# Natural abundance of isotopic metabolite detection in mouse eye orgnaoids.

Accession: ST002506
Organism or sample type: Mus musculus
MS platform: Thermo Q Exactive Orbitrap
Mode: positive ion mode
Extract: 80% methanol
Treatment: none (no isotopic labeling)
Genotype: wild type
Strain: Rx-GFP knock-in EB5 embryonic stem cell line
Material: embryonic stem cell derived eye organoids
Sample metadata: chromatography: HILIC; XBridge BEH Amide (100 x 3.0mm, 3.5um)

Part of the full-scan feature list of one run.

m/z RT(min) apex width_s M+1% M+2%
246.0653 8.06 1.3e5 19 - -
186.1223 8.06 1.1e5 197 - -
147.0939 8.06 1.1e5 124 - -
158.1540 8.06 1.1e5 21 - -
211.1436 8.06 9.0e4 44 - -
321.0779 8.06 7.9e4 11 - -
174.1124 8.06 7.7e4 36 - -
146.0721 8.06 7.4e4 13 - -
194.0218 8.08 5.0e5 18 - -
164.0916 8.08 3.0e5 71 - -
86.0995 8.08 2.2e5 23 - -
452.1721 8.08 1.7e5 13 - -
194.1172 8.08 1.5e5 63 - -
141.1021 8.08 1.5e5 202 - -
99.0551 8.08 1.0e5 21 - -
150.0788 8.08 9.5e4 10 - -
124.0522 8.08 8.9e4 23 - -
86.1003 8.08 8.8e4 13 - -
168.0516 8.08 7.9e4 131 - -
148.0425 8.08 7.1e4 23 - -
308.0900 8.08 5.9e4 7 - -
231.1527 8.08 5.8e4 16 - -
150.0518 8.11 6.1e5 18 - -
150.0662 8.11 2.1e5 26 - -
234.0458 8.11 1.0e5 20 - -
116.0743 8.11 8.8e4 15 - -
146.0186 8.11 8.1e4 33 - -
158.0996 8.11 7.9e4 10 - -
247.1758 8.11 7.7e4 10 - -
184.1801 8.11 7.4e4 21 - -
78.9556 8.11 6.6e4 10 - -
216.1798 8.11 6.6e4 23 - -
150.0644 8.14 5.7e5 21 - -
151.0577 8.14 4.8e5 21 - -
140.0682 8.14 2.0e5 18 - -
150.0474 8.14 1.4e5 10 - -
135.0026 8.14 1.3e5 28 - -
133.0367 8.14 1.0e5 10 - -
150.0700 8.14 8.6e4 11 - -
119.0803 8.14 7.2e4 16 - -
232.0484 8.17 7.1e5 18 - -
156.0419 8.17 2.5e5 23 - -
254.0303 8.17 1.9e5 11 - -
209.9957 8.17 1.6e5 18 - -
75.0634 8.17 8.0e4 13 - -
158.1649 8.19 6.5e5 55 - -
185.1646 8.19 5.5e5 10 - -
120.9660 8.19 1.7e5 21 - -
102.0652 8.19 1.7e5 34 - -
132.1299 8.19 1.5e5 23 - -
247.1662 8.19 1.3e5 28 - -
198.1224 8.19 8.4e4 29 - -
84.0573 8.19 7.5e4 16 - -
162.1127 8.19 7.1e4 23 - -
234.1430 8.19 7.0e4 15 - -
162.1223 8.19 5.5e4 8 - -
150.0524 8.22 5.6e5 18 - -
134.1174 8.22 2.4e5 28 - -
151.0551 8.22 2.1e5 28 - -
326.2065 8.22 1.6e5 59 - -
141.1385 8.22 1.1e5 37 - -
150.0531 8.25 4.6e5 10 - -
112.0869 8.25 1.9e5 26 - -
182.0689 8.25 1.8e5 28 - -
118.0651 8.25 1.7e5 8 - -
218.1859 8.25 1.3e5 49 - -
245.1239 8.25 1.2e5 18 - -
204.1429 8.25 9.8e4 36 - -
260.1598 8.25 6.4e4 15 - -
182.0722 8.28 6.3e5 15 - -
165.1042 8.28 1.1e5 34 - -
145.1428 8.28 7.9e4 11 - -
114.0620 8.28 7.4e4 33 - -
230.1953 8.28 7.4e4 23 - -
342.2380 8.28 7.0e4 15 - -
118.0778 8.30 3.6e5 13 - -
199.1449 8.30 1.6e5 59 - -
154.1328 8.30 1.0e5 24 - -
131.1081 8.30 8.8e4 11 - -
470.1793 8.30 7.7e4 10 - -
216.1514 8.30 7.7e4 21 - -
105.0738 8.33 8.8e4 41 - -
582.2707 8.33 7.4e4 19 - -
258.1695 8.36 1.5e5 26 - -
202.1532 8.36 8.3e4 24 - -
175.1436 8.36 8.1e4 59 - -
96.0442 8.36 7.9e4 31 - -
166.1069 8.36 7.6e4 16 - -
118.0917 8.38 5.1e5 29 - -
133.0988 8.38 1.8e5 24 - -
118.0710 8.38 1.6e5 11 - -
149.0708 8.38 8.2e4 91 - -
162.1050 8.38 7.1e4 28 - -
160.0753 8.38 7.0e4 28 - -
168.0767 8.38 6.7e4 15 - -
104.1031 8.41 4.2e5 11 - -
260.0977 8.41 1.6e5 24 - -
100.0756 8.41 1.3e5 217 - -
126.0659 8.41 7.8e4 23 - -
182.0892 8.44 6.2e5 19 - -
183.0780 8.44 3.6e5 28 - -
118.0943 8.44 3.3e5 11 - -
69.0448 8.44 3.2e5 219 - -
305.1236 8.44 2.9e5 13 - -
381.1496 8.44 2.5e5 23 - -
220.0366 8.44 2.1e5 29 - -
150.0941 8.44 2.0e5 6 - -
132.1307 8.44 1.7e5 70 - -
148.0876 8.44 1.6e5 276 - -
148.0966 8.44 1.5e5 113 - -
227.0634 8.44 1.2e5 8 - -
324.0919 8.44 1.2e5 11 - -
151.1226 8.44 9.1e4 36 - -
307.0618 8.44 8.5e4 21 - -
179.1178 8.44 8.1e4 26 - -
172.1524 8.44 8.0e4 39 - -
588.1782 8.44 7.7e4 11 - -
155.0813 8.44 7.2e4 37 - -
238.0322 8.44 7.2e4 28 - -
119.0832 8.46 5.5e5 16 - -
162.0499 8.46 4.7e5 34 - -
200.0763 8.46 4.0e5 28 - -
124.0240 8.46 3.9e5 184 - -
305.0975 8.46 3.7e5 29 26 24
96.0807 8.46 3.7e5 33 - -
264.0712 8.46 3.7e5 28 - -
130.1330 8.46 3.3e5 205 - -
184.1328 8.46 3.3e5 232 - -
566.1968 8.46 3.0e5 15 37 -
129.1021 8.46 3.0e5 210 - -
317.1549 8.46 2.8e5 24 - -
438.2075 8.46 2.7e5 19 - -
502.2024 8.46 2.7e5 18 41 -
121.0646 8.46 2.6e5 31 - -
187.1520 8.46 2.5e5 167 - -
243.1007 8.46 2.1e5 24 - -
242.1044 8.46 1.7e5 26 - -
148.1330 8.46 1.5e5 15 - -
445.1441 8.46 1.5e5 15 - -
222.0590 8.46 1.4e5 10 - -
157.1428 8.46 1.4e5 10 - -
128.1084 8.46 1.3e5 97 - -
204.0630 8.46 1.2e5 21 - -
233.0627 8.46 1.2e5 31 - -
747.2689 8.46 9.9e4 10 - -
362.1551 8.46 9.1e4 15 - -
102.1016 8.46 9.0e4 31 - -
178.1329 8.46 8.0e4 72 - -
221.1772 8.46 6.8e4 24 - -
175.1078 8.49 3.3e5 10 - -
242.0185 8.49 2.9e5 36 - -
131.0913 8.49 2.9e5 24 - -
263.0847 8.49 2.7e5 24 - -
218.1583 8.49 1.7e5 108 - -
205.1461 8.49 1.6e5 100 - -
113.0708 8.49 1.5e5 248 - -
249.1342 8.49 1.5e5 29 - -
298.1604 8.49 1.4e5 23 - -
439.2094 8.49 1.3e5 13 - -
235.1531 8.49 1.3e5 87 - -
210.1533 8.49 1.2e5 152 - -
246.1445 8.49 1.2e5 20 - -
263.1967 8.49 1.2e5 20 - -
110.0600 8.49 1.2e5 224 - -
107.0483 8.49 1.1e5 21 - -
363.1544 8.49 9.5e4 15 - -
277.2124 8.49 9.5e4 20 - -
227.1851 8.49 8.9e4 13 - -
233.1587 8.49 8.5e4 37 - -
91.0541 8.49 7.7e4 15 - -
164.0703 8.49 7.1e4 18 - -
118.1132 8.49 6.5e4 15 - -
234.1430 8.49 6.4e4 11 - -
105.0697 8.49 5.6e4 11 - -
132.0753 8.52 6.8e5 108 - -
74.0964 8.52 3.5e5 266 - -
224.1852 8.52 2.1e5 26 - -
279.0928 8.52 1.6e5 207 - -
118.0730 8.52 1.1e5 10 - -
148.1255 8.52 9.4e4 29 - -
218.1206 8.52 9.0e4 34 - -
223.1074 8.55 5.9e5 11 - -
225.0716 8.55 5.8e5 166 - -
374.2126 8.55 2.6e5 23 28 -
182.0922 8.55 2.4e5 16 - -
208.0747 8.55 2.2e5 191 - -
181.1332 8.55 9.7e4 114 - -
171.0867 8.55 9.1e4 32 - -
118.0929 8.57 3.1e5 16 - -
182.1085 8.57 9.1e4 21 - -
137.0591 8.57 9.0e4 37 - -
182.0992 8.57 8.0e4 21 - -
105.1040 8.60 5.6e5 16 - -
119.0832 8.60 5.6e5 15 - -
92.0615 8.60 2.7e5 15 - -
131.0912 8.60 2.4e5 20 - -
104.1000 8.60 2.0e5 24 - -
158.1357 8.60 2.0e5 231 - -
158.1463 8.60 1.4e5 76 - -
159.1224 8.60 1.3e5 51 - -
104.1352 8.60 1.2e5 20 - -
79.0290 8.60 1.0e5 188 - -
198.1224 8.60 7.8e4 31 - -
269.1604 8.60 7.6e4 10 - -
186.1130 8.60 7.4e4 15 - -
243.1830 8.63 6.9e5 13 - -
126.1016 8.63 2.3e5 108 - -
176.1468 8.63 1.6e5 74 - -
104.0942 8.63 1.5e5 21 - -
60.0810 8.63 1.5e5 31 - -
500.1862 8.63 1.4e5 10 - -
200.1290 8.63 1.2e5 16 - -
134.0599 8.63 1.0e5 19 - -
73.0778 8.63 9.7e4 26 - -
112.0756 8.63 9.6e4 145 - -
206.1306 8.63 8.6e4 31 - -
130.1239 8.63 8.4e4 11 - -
218.1489 8.63 7.7e4 49 - -
116.0642 8.65 4.3e5 21 - -
113.1073 8.65 4.2e5 264 - -
116.0839 8.65 3.7e5 16 - -
112.8957 8.65 2.8e5 7 - -
118.1003 8.65 2.7e5 23 - -
120.0927 8.65 2.2e5 28 - -
105.0923 8.65 1.6e5 49 - -
165.1041 8.65 1.2e5 43 - -
296.1446 8.65 1.2e5 15 - -
227.0692 8.65 1.2e5 147 - -
219.1707 8.65 1.1e5 178 - -
171.1125 8.65 1.1e5 111 - -
183.1224 8.65 1.1e5 157 - -
120.1113 8.65 1.0e5 170 - -
204.1687 8.65 9.7e4 60 - -
154.1587 8.65 9.7e4 15 - -
153.1123 8.65 9.4e4 15 - -
213.1600 8.65 8.3e4 29 - -
202.1637 8.65 7.8e4 13 - -
231.1620 8.65 6.1e4 15 - -
118.0824 8.68 6.7e5 11 - -
144.1485 8.68 5.6e5 204 - -
372.1970 8.68 3.5e5 10 - -
315.1395 8.68 2.6e5 15 - -
178.0237 8.68 2.4e5 36 - -
436.1919 8.68 1.8e5 10 - -
245.1800 8.68 1.8e5 11 - -
434.1763 8.68 1.7e5 11 - -
142.1329 8.68 1.4e5 234 - -
61.0286 8.68 1.4e5 101 - -
104.0978 8.68 1.3e5 23 - -
168.1125 8.68 9.2e4 114 - -
180.1016 8.68 8.4e4 80 - -
131.0718 8.68 6.7e4 10 - -
370.1812 8.71 3.6e5 18 - -
116.0569 8.71 3.4e5 25 - -
116.0829 8.71 2.4e5 10 - -
104.0955 8.71 1.9e5 21 - -
104.1198 8.71 1.4e5 15 - -
140.1432 8.71 9.9e4 82 - -
200.0584 8.71 9.2e4 25 - -
131.1273 8.71 8.4e4 64 - -
394.1784 8.71 8.1e4 10 - -
116.0500 8.71 7.0e4 15 - -
225.1699 8.71 6.3e4 11 - -
148.0036 8.74 1.2e5 21 - -
104.0782 8.74 1.2e5 21 - -
392.1629 8.74 1.1e5 15 - -
106.0862 8.74 1.0e5 54 - -
70.0671 8.74 8.5e4 10 - -
182.0317 8.74 8.4e4 8 - -
126.0217 8.76 7.0e5 28 - -
172.1329 8.76 6.3e5 170 - -
198.0757 8.76 2.0e5 25 - -
151.0972 8.76 1.6e5 15 - -
72.0830 8.76 1.5e5 20 - -
151.1227 8.76 1.2e5 118 - -
216.1515 8.76 8.8e4 18 - -
105.0697 8.76 6.5e4 10 - -
387.2702 8.76 6.0e4 7 - -
117.0758 8.79 3.4e5 29 - -
160.1067 8.79 1.4e5 215 - -
132.1108 8.79 8.6e4 39 - -
70.0631 8.79 8.2e4 15 - -
98.0964 8.79 8.0e4 16 - -
144.0928 8.79 7.0e4 39 - -
205.0679 8.82 3.6e5 31 - -
146.1100 8.82 2.1e5 81 - -
221.0419 8.82 6.7e4 10 - -
370.1631 8.82 6.0e4 15 - -
126.0660 8.87 1.0e5 13 - -
198.0608 8.90 5.9e5 29 - -
279.0471 8.90 3.5e5 31 - -
116.0620 8.90 3.2e5 26 - -
116.0364 8.90 2.7e5 18 - -
231.1335 8.90 2.5e5 29 - -
258.1079 8.90 1.7e5 11 - -
174.1412 8.90 1.4e5 210 - -
154.0860 8.90 1.1e5 163 - -
112.0864 8.90 9.5e4 106 - -
216.1880 8.90 9.3e4 49 - -
134.1173 8.90 8.5e4 18 - -
253.2381 8.90 8.1e4 20 - -
277.2123 8.90 7.9e4 93 - -
75.0634 8.90 7.3e4 15 - -
116.0789 8.93 5.3e5 94 - -
368.1657 8.93 4.4e5 23 31 -
116.0809 8.93 2.6e5 7 - -
157.0969 8.95 7.3e5 34 - -
138.0523 8.95 3.9e5 16 - -
263.0733 8.95 3.8e5 31 - -
154.0262 8.95 3.5e5 16 - -
102.1017 8.95 7.2e4 51 - -
158.0922 8.98 6.6e5 26 - -
313.1237 8.98 2.4e5 18 - -
116.0863 8.98 2.1e5 8 - -
147.0839 8.98 1.4e5 111 - -
483.2290 8.98 1.4e5 10 - -
255.0649 8.98 1.2e5 31 - -
258.0818 8.98 1.2e5 31 - -
335.1056 8.98 1.1e5 16 - -
159.1225 8.98 1.1e5 20 - -
111.0915 8.98 1.1e5 175 - -
236.0166 8.98 8.4e4 23 - -
116.1073 8.98 7.9e4 13 - -
117.0775 8.98 7.5e4 18 - -
176.0082 9.01 5.0e5 25 - -
390.1477 9.01 1.5e5 15 - -
169.1335 9.01 1.0e5 122 - -
294.1288 9.01 9.5e4 7 - -
132.1111 9.01 8.8e4 33 - -
148.1255 9.01 8.7e4 92 - -
184.1804 9.01 8.2e4 51 - -
124.0755 9.01 8.0e4 80 - -
114.0698 9.01 7.5e4 33 - -
201.1519 9.01 7.3e4 36 - -
109.0760 9.01 7.2e4 23 - -
132.1204 9.01 7.0e4 30 - -
105.0697 9.01 7.0e4 26 - -
182.1641 9.01 7.0e4 59 - -
130.1151 9.04 4.9e5 180 - -
269.0391 9.04 2.3e5 15 - -
101.0710 9.04 1.8e5 49 - -
261.0692 9.04 1.8e5 28 - -
362.1201 9.04 1.7e5 13 - -
220.0426 9.04 1.5e5 23 - -
154.1328 9.04 1.0e5 129 - -
359.2644 9.04 8.4e4 15 - -
230.1953 9.04 7.9e4 49 - -
156.0765 9.04 5.7e4 15 - -
133.1148 9.04 5.5e4 26 - -
295.0602 9.06 2.1e5 15 - -
263.0609 9.06 1.7e5 23 - -
291.0210 9.06 1.0e5 7 - -
198.1328 9.06 1.0e5 23 - -
179.1175 9.06 9.1e4 66 - -
285.0129 9.06 9.0e4 12 - -
281.1126 9.06 8.5e4 7 - -
312.1909 9.06 8.4e4 25 - -
159.0950 9.06 8.3e4 25 - -
82.9448 9.06 8.0e4 13 - -
263.1969 9.06 7.5e4 49 - -
186.1132 9.06 6.9e4 33 - -
187.1170 9.06 6.1e4 38 - -
117.0841 9.06 5.4e4 26 - -
217.1832 9.06 4.7e4 13 - -
131.0913 9.09 3.0e5 41 - -
177.0867 9.09 1.3e5 11 - -
158.0996 9.09 1.1e5 105 - -
104.1350 9.09 1.0e5 16 - -
104.0781 9.09 8.5e4 18 - -
171.0866 9.09 7.8e4 49 - -
173.1369 9.09 7.0e4 52 - -
168.1485 9.09 6.9e4 47 - -
135.0745 9.09 6.7e4 36 - -
162.1048 9.09 6.3e4 15 - -
164.1205 9.09 5.6e4 11 - -
267.0972 9.12 5.1e5 12 - -
127.0500 9.12 2.7e5 13 - -
289.0790 9.12 1.3e5 10 - -
245.1799 9.12 8.7e4 12 - -
222.0047 9.12 7.4e4 21 - -
80.0494 9.12 6.9e4 65 - -
212.1041 9.12 6.8e4 20 - -
132.0967 9.15 2.7e5 79 - -
243.1831 9.15 2.3e5 15 - -
261.1442 9.15 1.3e5 13 - -
78.9556 9.15 1.3e5 57 - -
120.0443 9.15 1.1e5 7 - -
145.1429 9.15 9.1e4 54 - -
104.0960 9.15 8.2e4 20 - -
156.1395 9.15 6.6e4 25 - -
199.1536 9.15 6.1e4 31 - -
182.0316 9.17 6.1e4 34 - -
247.1285 9.20 1.6e5 13 - -
217.1181 9.20 8.8e4 18 - -
128.9534 9.20 8.7e4 26 - -
123.0594 9.20 6.7e4 21 - -
126.0912 9.20 5.9e4 13 - -
92.0615 9.23 2.4e5 48 - -
247.0036 9.23 1.2e5 39 - -
118.1223 9.25 1.4e5 30 - -
